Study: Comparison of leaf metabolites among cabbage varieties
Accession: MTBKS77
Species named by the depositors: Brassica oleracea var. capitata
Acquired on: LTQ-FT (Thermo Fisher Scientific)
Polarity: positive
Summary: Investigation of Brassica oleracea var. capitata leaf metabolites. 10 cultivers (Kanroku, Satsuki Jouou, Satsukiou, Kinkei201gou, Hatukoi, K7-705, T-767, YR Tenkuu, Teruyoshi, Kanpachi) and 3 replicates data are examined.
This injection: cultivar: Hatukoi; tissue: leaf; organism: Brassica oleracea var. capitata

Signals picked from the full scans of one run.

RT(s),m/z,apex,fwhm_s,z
1056,493.117,8.9e3,40,-
1059,249.206,1.5e4,20,-
1061,224.185,1.4e4,24,-
1063,399.164,5.1e4,9,-
1063,876.259,2.8e4,11,1
1063,294.264,1.4e4,21,-
1066,198.185,1.1e4,17,-
1070,1147.756,1.8e4,45,-
1070,1121.730,9.9e3,57,-
1070,539.626,9.2e3,36,-
1072,142.097,8.8e3,32,-
1072,540.604,7.2e3,22,-
1074,531.170,2.3e4,10,-
1074,382.029,2.0e4,11,-
1079,224.185,1.5e4,25,-
1079,391.282,8.0e3,17,-
1081,236.184,5.6e4,37,-
1081,1146.753,2.5e4,34,-
1083,199.029,1.3e4,43,-
1084,381.035,2.3e4,15,-
1084,308.000,1.3e4,31,-
1084,249.206,1.2e4,16,-
1088,266.232,4.2e4,38,-
1088,324.207,1.0e4,72,-
1093,386.047,4.4e4,10,-
1093,386.041,3.5e4,10,-
1093,404.155,2.7e4,8,-
1093,819.414,1.4e4,36,-
1093,610.296,1.3e4,40,-
1093,142.097,9.0e3,14,-
1095,470.356,2.1e4,66,-
1095,391.284,1.1e4,18,-
1095,811.901,9.5e3,31,-
1095,834.407,9.3e3,45,-
1097,340.110,2.4e4,7,-
1097,406.164,2.0e4,12,-
1097,382.029,1.9e4,24,-
1097,294.264,1.2e4,27,-
1097,579.270,7.5e3,9,-
1098,381.035,2.5e4,22,-
1098,198.185,1.3e4,62,-
1100,441.098,2.6e4,9,-
1100,339.099,1.9e4,12,-
1100,298.074,1.7e4,12,-
1102,355.099,1.8e4,14,-
1102,224.185,1.7e4,19,-
1105,344.115,3.3e4,11,-
1105,376.021,7.0e3,43,-
1107,344.116,1.6e4,10,-
1107,308.000,1.4e4,59,-
1107,199.029,1.0e4,30,-
1107,495.114,8.6e3,21,-
1107,239.212,8.0e3,22,-
1109,876.259,4.3e4,5,-
1109,1140.655,1.1e4,70,-
1109,610.305,7.7e3,81,-
1111,527.126,2.1e4,5,-
1111,294.264,1.3e4,21,-
1112,406.164,2.4e4,13,-
1114,1123.598,8.6e3,51,-
1116,359.149,2.6e4,12,-
1116,387.128,1.9e4,19,-
1116,1495.790,1.1e4,31,-
1118,378.039,3.9e4,91,-
1118,249.206,1.5e4,12,-
1118,267.236,7.6e3,16,-
1120,399.111,4.6e4,12,1
1120,1087.352,3.2e4,12,-
1120,974.176,2.9e4,9,-
1122,549.041,1.3e4,8,-
1122,199.029,1.2e4,8,-
1122,399.131,1.1e4,11,-
1124,556.238,2.7e4,11,-
1124,381.035,2.5e4,23,-
1124,521.201,2.4e4,13,-
1128,199.029,1.0e4,18,-
1131,224.185,1.5e4,22,-
1136,457.127,5.8e4,7,-
1136,387.128,5.1e4,9,-
1136,369.118,3.2e4,11,-
1136,309.997,1.2e4,80,-
1136,142.097,8.5e3,40,-
1138,540.612,4.7e4,130,-
1138,470.165,2.1e4,15,-
1138,610.273,1.5e4,126,-
1138,294.264,1.4e4,49,-
1138,380.037,1.4e4,55,-
1138,223.499,8.0e3,32,-
1140,551.351,2.1e4,61,-
1142,819.414,9.0e3,8,-
1144,323.124,1.1e4,8,-
1144,612.289,8.8e3,91,-
1144,223.496,7.0e3,42,-
1146,874.297,3.4e4,8,-
1146,381.035,2.7e4,22,-
1146,332.164,2.4e4,8,-
1148,332.169,2.6e4,8,-
1148,224.185,1.6e4,25,-
1148,1495.791,1.0e4,33,-
1148,379.043,7.8e3,36,-
1150,663.186,1.2e4,9,-
1152,432.280,3.6e4,9,-
1152,382.029,2.0e4,61,-
1152,834.407,8.9e3,13,-
1155,308.000,1.5e4,24,-
1155,198.185,1.2e4,15,-
1155,199.029,1.1e4,40,-
1157,570.218,5.8e4,11,1
1157,249.206,1.4e4,20,-
1157,811.901,1.1e4,22,-
1159,381.035,3.2e4,48,-
1159,387.128,2.5e4,10,-
1161,404.151,3.7e4,12,1
1161,995.401,2.5e4,10,1
1161,266.102,1.7e4,10,-
1161,1003.476,1.7e4,12,2
1161,225.075,1.2e4,12,-
1161,791.236,8.9e3,8,-
1163,760.266,5.5e4,8,-
1163,493.116,1.2e4,113,-
1163,626.278,7.9e3,33,-
1165,374.141,2.1e4,13,-
1167,387.197,3.4e4,9,-
1167,470.356,2.0e4,90,-
1170,1121.730,9.5e3,70,-
1172,369.110,4.1e4,6,1
1174,369.102,8.9e3,10,-
1176,469.353,4.7e4,77,-
1176,377.046,8.1e3,33,-
1176,223.500,7.8e3,34,-
1178,266.232,4.2e4,90,1
1178,812.419,1.0e4,57,-
1180,382.029,2.0e4,13,-
1180,1104.704,8.8e3,31,-
1183,378.039,4.1e4,68,-
1183,541.281,1.8e4,36,-
1183,322.090,1.5e4,16,-
1183,324.207,1.1e4,38,-
1183,309.997,1.0e4,30,-
1183,198.185,9.2e3,19,-
1183,818.368,7.3e3,15,-
1184,269.814,1.1e4,11,-
1184,540.927,7.2e3,10,-
1186,359.750,1.0e4,49,-
1186,834.908,9.3e3,18,-
1188,322.092,3.0e4,11,-
1188,339.118,2.3e4,9,-
1188,930.365,1.9e4,13,-
1188,1495.793,1.4e4,55,-
1188,142.097,1.1e4,44,-
1190,811.904,1.5e4,21,-
1190,657.265,9.9e3,24,-
1195,556.105,2.5e4,7,-
1195,610.274,1.9e4,61,-
1197,811.440,9.4e3,67,-
1199,487.192,5.1e4,8,-
1199,470.165,3.3e4,10,-
1199,224.185,1.8e4,53,-
1199,223.502,1.1e4,32,-
1199,810.955,7.1e3,34,-
1201,249.206,1.6e4,44,-
1203,812.419,1.3e4,27,-
1205,469.353,5.3e4,20,-
1205,195.087,8.1e3,25,-
1208,551.351,2.5e4,38,-
1208,308.000,1.2e4,46,-
1210,381.035,2.7e4,23,-
1210,198.185,1.4e4,44,-
1210,380.037,1.3e4,31,-
1210,294.264,1.1e4,42,-
1210,1132.736,1.0e4,16,-
1210,834.406,7.8e3,19,-
1212,339.107,2.8e4,8,-
1212,819.415,1.0e4,21,-
1212,239.212,7.7e3,20,-
1214,223.499,8.3e3,17,-
1214,811.877,8.1e3,59,-
1216,382.029,1.8e4,24,-
1217,470.356,2.5e4,35,-
1217,610.296,1.0e4,29,-
1219,142.097,1.1e4,29,-
1219,1118.765,1.0e4,52,1
1222,379.044,9.2e3,36,-
1224,1104.706,8.5e3,33,-
1226,772.266,5.2e4,10,1
1226,399.122,2.4e4,8,-
1226,531.171,2.1e4,8,-
1226,1495.793,1.1e4,15,-
1226,772.227,9.3e3,10,-
1228,249.206,1.4e4,31,-
1228,496.105,1.2e4,8,-
1230,251.083,2.4e4,11,-
1232,834.909,8.3e3,19,-
1235,224.185,1.5e4,15,-
1237,541.281,1.7e4,19,-
1237,469.339,8.5e3,39,-
1239,381.035,2.6e4,10,-
1239,1121.731,1.3e4,31,-
1241,540.243,3.1e4,6,-
1243,495.114,1.6e4,62,-
1243,308.000,1.1e4,8,-
1245,224.185,1.9e4,57,-
1245,1147.757,1.8e4,39,-
1245,420.018,1.7e4,8,-
1245,324.206,8.5e3,25,-
1247,418.019,2.4e4,8,-
1247,612.289,1.0e4,28,-
1247,1104.704,7.7e3,16,-
1247,610.305,7.4e3,171,-
1251,309.997,1.1e4,31,-
1251,1102.621,9.5e3,53,-
1251,359.750,9.4e3,10,-
1251,1148.757,8.5e3,16,-
1251,540.604,8.0e3,14,3
1253,381.035,2.7e4,37,-
1253,249.206,1.8e4,32,-
1253,1132.736,8.4e3,14,-
1255,223.501,9.1e3,24,-
1257,377.046,9.3e3,41,-
1259,294.264,1.1e4,25,-
1259,308.000,1.1e4,26,-
1264,839.260,5.9e4,9,-
1266,469.353,5.3e4,52,-
1266,1110.365,3.9e4,6,-
1266,377.032,1.4e4,267,-
1266,1101.735,8.2e3,18,-
1266,267.236,8.0e3,20,-
1268,811.401,2.8e4,103,-
1268,573.192,2.2e4,8,-
1268,640.286,1.1e4,40,-
1270,202.089,4.7e4,7,-
1270,556.165,2.4e4,12,-
1270,382.029,2.1e4,23,-
1270,207.159,8.1e3,56,-
1271,540.612,5.8e4,170,-
1271,641.270,1.4e4,37,-
1271,308.000,1.4e4,14,-
1271,359.745,1.1e4,14,-
1271,199.029,1.1e4,59,-
1271,324.207,9.2e3,20,-
1273,269.811,9.2e3,29,-
1273,818.896,7.8e3,43,-
1280,236.184,5.3e4,11,-
1280,833.517,1.1e4,121,-
1280,540.593,8.0e3,21,-
1282,378.039,4.3e4,114,-
1282,503.191,4.2e4,8,-
1284,249.206,1.8e4,13,-
1284,198.185,1.2e4,56,-
1284,359.749,1.1e4,41,-
1284,142.097,1.0e4,36,-
1286,610.296,1.1e4,20,-
1288,610.274,1.7e4,57,-
1288,626.278,1.1e4,11,-
1291,818.395,9.4e3,38,-
1293,811.440,8.3e3,15,-
1293,379.043,7.6e3,46,-
1295,212.118,2.1e4,6,-
1295,1495.794,1.5e4,141,-
1295,493.116,1.2e4,68,-
1297,551.351,2.1e4,29,-
1297,810.955,9.6e3,135,-
1297,1120.645,8.0e3,37,-
1298,212.118,3.1e4,10,-
1298,267.236,8.4e3,10,-
1300,446.291,2.0e4,12,-
1300,391.284,1.1e4,40,-
1302,377.046,8.4e3,29,-
1307,726.359,2.2e4,69,1
1307,382.029,2.1e4,23,-
1307,224.185,1.8e4,38,-
1307,380.038,1.4e4,34,-
1309,381.035,3.0e4,40,-
1311,308.000,1.6e4,33,-
1313,551.852,1.8e4,13,-
1313,249.206,1.6e4,24,-
1313,198.185,1.0e4,26,-
1315,309.997,1.1e4,31,-
1315,493.116,9.4e3,9,-
1315,378.017,7.4e3,26,-
1318,142.097,1.1e4,42,-
1318,223.505,9.4e3,29,-
1320,1146.752,3.0e4,105,-
1320,223.501,1.1e4,44,-
1322,382.029,1.8e4,15,-
1322,613.211,7.3e3,23,-
1322,379.043,7.1e3,13,-
1324,469.353,5.5e4,59,-
1326,381.035,2.2e4,9,-
1326,294.264,1.2e4,47,-
1328,308.000,1.3e4,33,-
1328,309.997,1.0e4,13,-
1328,199.029,1.0e4,35,-
1328,269.808,9.3e3,20,-
1331,249.206,1.6e4,24,-
1333,391.284,1.0e4,20,-
1333,834.907,7.8e3,37,-
1335,1123.596,1.0e4,51,-
1339,493.116,1.2e4,24,-
1339,360.150,7.4e3,13,-
1341,142.097,1.1e4,21,-
1341,811.877,8.4e3,72,-
1341,727.363,7.0e3,18,-
1344,381.035,2.6e4,13,-
1344,382.029,2.0e4,20,-
1344,729.274,1.7e4,7,-
1344,1104.706,9.0e3,52,-
1345,283.057,1.5e4,8,-
1345,850.545,9.1e3,108,-
1345,1119.768,7.3e3,27,-
1347,697.233,3.1e4,8,-
1347,309.997,1.0e4,24,-
1347,1148.757,7.8e3,21,-
1349,267.236,8.6e3,21,-
1351,540.593,7.6e3,39,3
1356,469.353,5.4e4,42,-
1356,470.356,3.0e4,69,-
1360,382.029,2.4e4,18,-
1360,309.997,1.1e4,11,-
1362,142.097,1.0e4,26,-
1362,613.212,9.0e3,32,-
1362,1118.764,8.1e3,98,-
1364,496.115,4.1e4,9,-
1364,469.120,3.9e4,7,-
1364,495.114,1.9e4,61,-
1364,207.159,9.9e3,21,-
1364,612.288,9.5e3,48,-
1364,810.453,8.9e3,206,-
1364,223.503,8.6e3,16,-
1364,239.212,7.6e3,108,-
1366,308.000,1.3e4,17,-
1366,377.047,8.4e3,47,-
1368,381.035,3.0e4,12,-
1368,772.265,2.5e4,8,-
1368,541.281,1.8e4,34,-
1368,493.117,1.8e4,57,-
1368,142.097,1.1e4,24,-
1368,626.279,9.2e3,29,-
1368,1119.767,7.7e3,17,-
1371,324.125,2.1e4,12,-
1372,781.329,1.5e4,10,-
1374,628.188,1.3e4,14,-
1374,914.318,1.3e4,9,-
1374,834.407,1.0e4,58,-
1376,306.095,5.6e4,12,-
1376,323.121,5.3e4,12,-
1376,306.091,4.2e4,12,-
1376,323.116,3.5e4,12,-
1376,611.187,3.1e4,12,-
1376,551.351,2.5e4,19,-
1376,411.139,2.1e4,7,-
1376,914.349,1.3e4,12,-
1376,683.125,1.3e4,12,-
1376,812.418,1.2e4,97,-
1376,308.000,1.1e4,30,-
1376,1123.598,8.6e3,46,-
1378,381.035,2.8e4,18,-
1378,249.206,1.8e4,44,-
1378,198.185,1.5e4,80,-
1380,378.039,4.3e4,84,-
1380,320.112,2.3e4,8,-
1380,811.440,8.3e3,24,-
1382,552.207,1.3e4,8,-
1382,657.264,1.1e4,24,-
1384,249.206,1.4e4,11,-
1386,224.185,1.8e4,71,-
1386,1102.622,8.7e3,216,-
1388,355.150,1.3e4,14,-
1390,266.232,4.7e4,268,-
1397,540.927,7.8e3,16,-
1399,772.250,5.1e4,9,1
1399,381.035,2.7e4,31,-
1406,382.029,1.9e4,23,-
1406,541.281,1.9e4,27,-
1406,308.000,1.4e4,17,-
1406,309.997,1.1e4,40,-
1406,223.503,8.7e3,38,-
1409,142.097,1.4e4,15,-
1413,224.185,1.7e4,10,-
1413,1119.767,8.4e3,60,-
1415,249.206,1.7e4,15,-
1415,811.902,1.0e4,53,-
1415,540.593,7.5e3,51,-
1417,475.180,3.4e4,8,-
1417,308.000,1.7e4,15,-
1417,742.219,1.2e4,9,-
1417,142.097,8.9e3,17,-
1417,818.397,7.4e3,22,-
1419,1118.764,1.1e4,18,-
1422,612.208,3.4e4,32,-
1422,1146.752,3.2e4,26,1
1422,610.305,9.1e3,74,-
1422,611.213,8.8e3,30,-
1426,382.029,1.9e4,8,-
1426,380.037,1.5e4,72,-
1426,1123.596,1.1e4,48,-
1426,199.029,9.8e3,24,-
1426,239.212,8.4e3,45,-
1432,1119.648,1.3e4,181,-
1432,469.339,9.6e3,72,-
